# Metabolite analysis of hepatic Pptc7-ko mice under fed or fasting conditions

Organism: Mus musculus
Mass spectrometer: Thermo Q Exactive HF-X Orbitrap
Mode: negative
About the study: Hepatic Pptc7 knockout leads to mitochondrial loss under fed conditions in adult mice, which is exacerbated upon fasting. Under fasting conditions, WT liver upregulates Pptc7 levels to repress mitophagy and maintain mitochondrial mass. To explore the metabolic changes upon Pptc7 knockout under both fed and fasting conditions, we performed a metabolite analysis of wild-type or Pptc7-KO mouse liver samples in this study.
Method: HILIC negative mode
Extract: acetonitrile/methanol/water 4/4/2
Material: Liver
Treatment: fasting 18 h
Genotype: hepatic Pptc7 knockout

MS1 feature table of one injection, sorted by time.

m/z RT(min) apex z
140.9853 19.43 1.4e6 -
76.9688 19.44 9.0e5 -
172.9169 19.45 6.0e5 -
120.0373 19.50 9.8e5 -
154.9665 19.50 8.4e5 -
155.1246 19.51 1.1e6 -
173.1030 19.51 7.4e5 -
141.1233 19.51 5.5e5 -
91.0291 19.54 1.1e6 -
140.9852 19.55 1.0e6 -
154.8751 19.59 1.3e6 -
155.1245 19.59 1.0e6 -
172.8091 19.59 9.8e5 -
173.1029 19.59 7.6e5 -
140.9068 19.59 7.3e5 -
232.6929 19.59 5.8e5 -
76.9689 19.63 8.9e5 -
154.9672 19.63 6.4e5 -
140.9853 19.66 1.3e6 -
172.9170 19.66 5.8e5 -
120.0373 19.68 1.0e6 -
154.9674 19.69 8.1e5 -
84.9501 19.71 1.4e6 -
130.9563 19.72 9.6e5 -
120.0373 19.72 9.5e5 -
155.0358 19.72 8.7e5 -
172.9980 19.72 6.3e5 -
76.9689 19.77 9.7e5 -
155.1281 19.77 5.7e5 -
120.0372 19.78 8.9e5 -
88.9870 19.79 1.3e6 -
116.0244 19.84 1.2e6 1
154.9650 19.85 8.8e5 -
172.9152 19.85 6.5e5 -
136.9902 19.86 2.3e6 -
120.0373 19.90 9.1e5 -
134.0462 19.91 1.7e6 -
88.9870 19.97 1.4e6 -
155.1245 19.98 1.0e6 -
173.1029 19.98 7.7e5 -
141.1233 19.98 5.6e5 -
120.0372 19.99 1.0e6 -
96.9765 19.99 7.5e5 -
140.9071 20.01 7.4e5 -
155.1280 20.01 6.8e5 -
154.9640 20.03 6.8e5 -
134.0462 20.03 2.0e6 1
140.9852 20.05 1.4e6 -
154.9656 20.05 8.4e5 -
172.9163 20.05 5.9e5 -
120.0372 20.06 9.4e5 -
103.0390 20.07 1.2e6 -
88.9869 20.11 1.4e6 -
120.0372 20.11 9.7e5 -
95.9791 20.12 1.4e6 -
155.1244 20.18 9.1e5 -
173.1028 20.18 6.8e5 -
154.8758 20.23 2.4e6 -
172.8098 20.23 1.7e6 -
155.1240 20.23 1.2e6 -
155.1281 20.23 9.5e5 -
173.1024 20.23 8.6e5 -
232.6940 20.23 8.2e5 -
173.1070 20.23 6.5e5 -
141.1230 20.23 6.1e5 -
172.9976 20.23 5.9e5 -
140.9852 20.24 1.3e6 -
155.0373 20.24 7.1e5 -
99.0053 20.27 9.6e5 -
76.9689 20.27 9.2e5 -
120.0373 20.30 1.1e6 -
91.0291 20.31 1.0e6 -
154.9666 20.31 8.1e5 -
115.0390 20.31 6.4e5 -
140.9852 20.39 1.1e6 -
120.0372 20.41 8.0e5 -
155.1245 20.43 1.0e6 -
173.1029 20.43 7.2e5 -
140.9852 20.44 1.2e6 -
201.0248 20.47 2.2e6 -
134.0462 20.48 1.4e6 -
172.9154 20.49 6.0e5 -
88.9869 20.50 1.4e6 -
154.9649 20.50 8.4e5 -
136.9902 20.51 2.2e6 -
154.8758 20.51 1.2e6 -
172.8098 20.51 8.5e5 -
140.9074 20.51 6.7e5 -
155.1281 20.52 5.6e5 -
87.0077 20.54 6.4e5 -
120.0373 20.60 9.5e5 -
155.0354 20.60 8.2e5 -
99.0059 20.60 6.6e5 -
134.0462 20.62 2.6e6 -
124.0063 20.62 8.9e5 -
88.9870 20.67 1.2e6 -
140.9852 20.67 1.3e6 -
120.0373 20.68 9.2e5 -
120.0372 20.76 1.0e6 -
154.8757 20.77 1.1e6 -
116.0243 20.77 1.1e6 -
172.8097 20.77 7.6e5 -
172.9165 20.77 5.8e5 -
140.9074 20.77 5.8e5 -
155.1243 20.78 8.4e5 -
154.9641 20.78 6.4e5 -
173.1028 20.78 6.1e5 -
134.0462 20.79 3.1e6 1
112.0506 20.79 1.2e6 -
112.9845 20.79 1.1e6 -
74.0236 20.79 1.0e6 -
124.0063 20.79 9.6e5 -
88.0393 20.79 9.0e5 -
166.0169 20.79 6.9e5 -
155.0346 20.79 6.8e5 -
115.0390 20.82 5.8e5 -
84.9501 20.83 1.2e6 -
155.0370 20.83 8.2e5 -
120.0373 20.84 1.0e6 -
84.9501 20.88 1.2e6 -
76.9689 20.89 8.9e5 -
155.0343 20.89 7.1e5 -
154.9659 20.91 8.3e5 -
87.0077 20.91 5.9e5 -
76.9689 20.92 8.9e5 -
140.9853 20.97 1.4e6 -
121.0283 20.99 5.5e5 -
134.0462 21.00 1.2e6 -
155.1242 21.00 1.1e6 -
173.1025 21.00 7.4e5 -
84.9501 21.02 1.2e6 -
116.0243 21.02 1.1e6 -
120.0373 21.03 1.1e6 -
76.9689 21.08 8.6e5 -
154.9661 21.09 7.4e5 -
171.1017 21.10 7.1e5 -
120.0373 21.11 9.3e5 -
155.1242 21.12 1.2e6 -
173.1024 21.12 7.9e5 -
84.9501 21.13 1.4e6 -
114.9352 21.15 7.3e5 -
91.0291 21.16 1.3e6 -
155.1281 21.16 7.2e5 -
154.8759 21.20 1.5e6 -
140.9075 21.20 1.0e6 -
172.8099 21.20 1.0e6 -
76.9689 21.20 8.4e5 -
146.8495 21.20 5.6e5 -
232.6941 21.20 5.5e5 -
134.0462 21.22 1.4e6 -
114.9352 21.22 8.2e5 -
84.9501 21.25 1.4e6 -
123.9010 21.25 7.4e5 -
154.9665 21.25 6.5e5 -
120.0373 21.27 9.5e5 -
76.9689 21.32 8.8e5 -
114.9352 21.33 9.9e5 -
116.0244 21.34 1.4e6 -
140.9076 21.34 1.0e6 -
141.1230 21.34 7.3e5 -
167.9309 21.35 1.5e6 -
84.9501 21.41 1.3e6 -
124.0006 21.45 1.1e6 -
128.0343 21.46 1.2e6 -
136.9902 21.48 1.5e6 1
114.9353 21.48 1.1e6 -
120.0373 21.48 8.8e5 -
84.9501 21.49 1.4e6 -
123.9011 21.51 7.1e5 -
135.9700 21.53 5.7e5 -
134.0462 21.56 1.7e6 -
154.8756 21.57 1.1e6 -
140.9073 21.57 8.5e5 -
76.9689 21.57 5.9e5 -
84.9501 21.58 1.5e6 -
169.9279 21.59 5.7e5 -
114.9353 21.62 1.0e6 -
128.0343 21.64 1.4e6 -
140.9853 21.65 6.7e5 -
146.8494 21.67 6.3e5 -
76.9689 21.67 5.9e5 -
155.1243 21.68 7.9e5 -
120.0373 21.68 7.1e5 -
141.1231 21.68 6.0e5 -
140.9854 21.69 7.4e5 -
114.9352 21.70 1.0e6 -
91.0291 21.75 1.3e6 -
135.9700 21.75 1.2e6 -
114.9352 21.81 9.1e5 -
154.8758 21.82 9.8e5 -
96.0080 21.87 6.9e5 -
114.9352 21.89 9.4e5 -
91.0291 21.90 1.4e6 -
101.0597 21.91 6.5e5 -
197.9625 21.96 1.4e6 -
194.9879 21.96 7.5e5 -
112.0506 21.97 1.7e6 -
73.0284 21.99 2.6e6 -
116.0244 21.99 1.7e6 -
98.9480 21.99 1.6e6 -
91.0291 21.99 1.6e6 -
93.0084 21.99 1.1e6 -
114.9352 21.99 9.2e5 -
126.9041 21.99 8.7e5 -
160.9105 21.99 7.0e5 -
100.9451 21.99 6.0e5 -
91.0291 22.04 1.5e6 -
84.9501 22.04 1.4e6 -
140.9073 22.04 6.3e5 -
317.9018 22.07 9.4e5 -
136.9902 22.08 1.5e6 -
84.9501 22.08 2.3e6 -
154.8759 22.09 1.3e6 -
292.5672 22.09 1.3e6 -
233.1516 22.09 1.3e6 -
293.2115 22.09 7.4e5 -
311.2520 22.09 7.3e5 -
146.8496 22.09 6.6e5 -
172.8099 22.09 5.7e5 -
174.9538 22.10 4.2e6 -
286.9119 22.10 1.5e6 -
288.9088 22.10 6.6e5 -
136.9902 22.11 2.2e6 -
232.8596 22.11 1.2e6 -
486.8016 22.11 6.7e5 -
633.7719 22.11 6.0e5 -
135.0190 22.11 5.6e5 -
196.9017 22.12 1.7e6 -
130.9563 22.12 1.6e6 -
76.9688 22.12 1.2e6 -
140.9852 22.12 9.1e5 -
154.9651 22.12 6.5e5 -
132.9533 22.12 6.3e5 -
274.8797 22.13 5.5e6 -
508.8124 22.13 5.3e6 1
412.8244 22.13 4.8e6 1
208.9340 22.13 4.7e6 -
448.8457 22.13 3.0e6 1
550.7690 22.13 2.4e6 1
336.8982 22.13 2.4e6 -
574.8029 22.13 2.0e6 -
210.9311 22.13 1.7e6 -
236.9179 22.13 1.2e6 -
296.8842 22.13 1.1e6 -
628.7460 22.13 1.1e6 1
491.8015 22.13 8.8e5 -
233.9775 22.13 8.6e5 -
335.9019 22.13 8.0e5 -
276.8764 22.13 7.3e5 -
278.9302 22.14 9.3e5 -
311.9557 22.14 6.5e5 -
155.0350 22.14 5.8e5 -
275.8793 22.15 1.2e6 -
429.1977 22.16 8.7e5 1
156.9432 22.16 8.4e5 -
279.2325 22.16 8.3e5 -
136.9350 22.16 7.1e5 -
494.8277 22.17 5.4e6 1
275.9301 22.17 5.2e6 1
512.8382 22.17 5.1e6 -
392.8506 22.17 4.5e6 1
452.8171 22.17 4.4e6 1
470.8276 22.17 4.3e6 1
313.8975 22.17 3.8e6 1
295.8871 22.17 3.4e6 1
434.8063 22.17 3.0e6 1
490.8019 22.17 2.4e6 -
136.9902 22.17 2.3e6 -
214.9136 22.17 1.8e6 -
512.7834 22.17 1.5e6 1
233.1583 22.17 1.5e6 -
514.8354 22.17 1.4e6 -
314.8945 22.17 1.4e6 -
76.9689 22.17 1.4e6 -
632.7720 22.17 1.2e6 -
452.8717 22.17 1.2e6 -
374.8396 22.17 1.1e6 -
485.2823 22.17 1.1e6 -
158.9109 22.17 1.0e6 -
166.0171 22.17 9.7e5 -
457.2293 22.17 9.0e5 -
311.2624 22.17 8.2e5 -
337.8976 22.17 7.4e5 -
293.2213 22.17 7.3e5 -
75.0076 22.17 6.8e5 -
492.7993 22.17 6.8e5 -
650.7281 22.17 6.0e5 -
284.2674 22.18 3.6e6 -
142.0500 22.18 8.4e5 -
530.7943 22.18 7.6e5 -
129.0547 22.18 6.5e5 -
155.9460 22.18 1.1e6 -
590.7606 22.19 7.2e5 -
436.8035 22.19 6.7e5 -
256.8687 22.19 6.5e5 -
310.9998 22.21 6.6e5 -
112.0506 22.22 1.5e6 -
157.1224 22.22 9.3e5 -
116.9275 22.23 4.7e6 -
124.0063 22.23 4.5e6 -
84.9501 22.23 3.4e6 -
87.0077 22.23 9.2e5 -
379.2519 22.24 1.8e6 -
76.9689 22.24 1.1e6 -
281.2482 22.26 2.0e6 -
199.1697 22.26 1.9e6 -
232.9872 22.26 9.7e5 -
310.9975 22.26 5.7e5 -
352.2231 22.26 5.4e5 -
256.2359 22.26 5.1e6 -
513.8379 22.26 1.9e6 -
106.9798 22.27 5.6e5 -
137.9855 22.28 1.5e6 -
84.9501 22.29 3.8e6 -
241.2169 22.29 6.7e5 -
351.2205 22.30 2.6e6 -
227.2013 22.30 1.1e6 -
116.9275 22.31 4.4e6 -
128.0343 22.31 2.0e6 -
232.8557 22.31 6.1e5 -
380.2547 22.33 5.9e5 -
101.0597 22.34 1.5e6 -
91.0290 22.34 1.1e6 -
269.2121 22.34 7.1e5 -
269.2484 22.34 6.4e5 -
143.1068 22.34 5.8e5 -
294.8950 22.36 1.4e6 -
73.0284 22.37 3.2e6 -
232.6940 22.37 2.5e6 -
233.1517 22.37 1.6e6 -
154.8757 22.37 1.4e6 -
310.5468 22.37 1.3e6 -
292.5666 22.37 1.2e6 -
155.1242 22.37 8.8e5 -
311.2522 22.37 7.7e5 -
293.2117 22.37 7.3e5 -
253.2171 22.37 7.0e5 -
489.2771 22.37 5.7e5 -
124.0006 22.38 2.9e6 -
134.0462 22.39 1.6e6 -
171.1382 22.39 5.8e5 -
248.9729 22.40 2.4e6 -
136.9902 22.40 2.1e6 -
85.0033 22.40 1.6e6 -
129.0911 22.40 7.0e5 -
162.9815 22.41 2.2e6 -
73.0284 22.45 3.4e6 -
124.0006 22.50 3.3e6 -
73.0284 22.52 2.9e6 -
111.0189 22.52 6.4e5 -
91.0291 22.54 1.1e6 -
88.0393 22.54 8.7e5 -
140.9071 22.54 8.5e5 -
146.8491 22.54 7.8e5 -
141.1232 22.54 5.6e5 -
85.0032 22.55 1.9e6 -
134.0462 22.55 1.7e6 -
124.0006 22.58 3.9e6 -
128.0343 22.58 1.9e6 -
93.0084 22.58 1.7e6 -
73.0284 22.60 3.0e6 -
135.9700 22.60 2.7e6 -
83.0240 22.60 6.0e5 -
232.9914 22.64 6.3e5 -
135.9700 22.65 2.5e6 -
594.7868 22.65 1.2e6 -
534.8202 22.65 1.0e6 -
330.9015 22.65 6.1e5 -
119.9750 22.65 6.1e5 -
333.8834 22.65 5.8e5 -
315.8724 22.66 6.1e5 -
73.0283 22.69 2.8e6 -
85.0032 22.71 1.8e6 -
135.9700 22.71 2.7e6 -
91.0291 22.72 1.2e6 -
116.9275 22.73 5.1e6 -
101.0597 22.73 1.1e6 -
232.8609 22.73 7.1e5 -
116.9334 22.75 1.3e6 -
365.2668 22.75 9.2e5 -
73.0284 22.76 2.9e6 -
392.9050 22.76 2.9e6 -
314.8731 22.77 2.6e6 -
332.8836 22.77 2.6e6 -
337.2358 22.78 1.3e6 -
450.8341 22.78 7.9e5 -
672.7636 22.78 5.5e5 -
114.9352 22.79 2.8e6 -
135.9700 22.79 2.6e6 -
117.9276 22.79 5.9e5 -
91.0290 22.81 9.9e5 -
134.0462 22.83 1.4e6 -
116.9714 22.83 6.7e5 -
120.0373 22.83 6.1e5 -
223.0195 22.84 3.1e6 1
102.0186 22.85 6.6e5 -
414.8867 22.87 2.2e6 -
336.9094 22.87 1.8e6 1
73.0284 22.87 1.6e6 -
396.9304 22.87 1.5e6 -
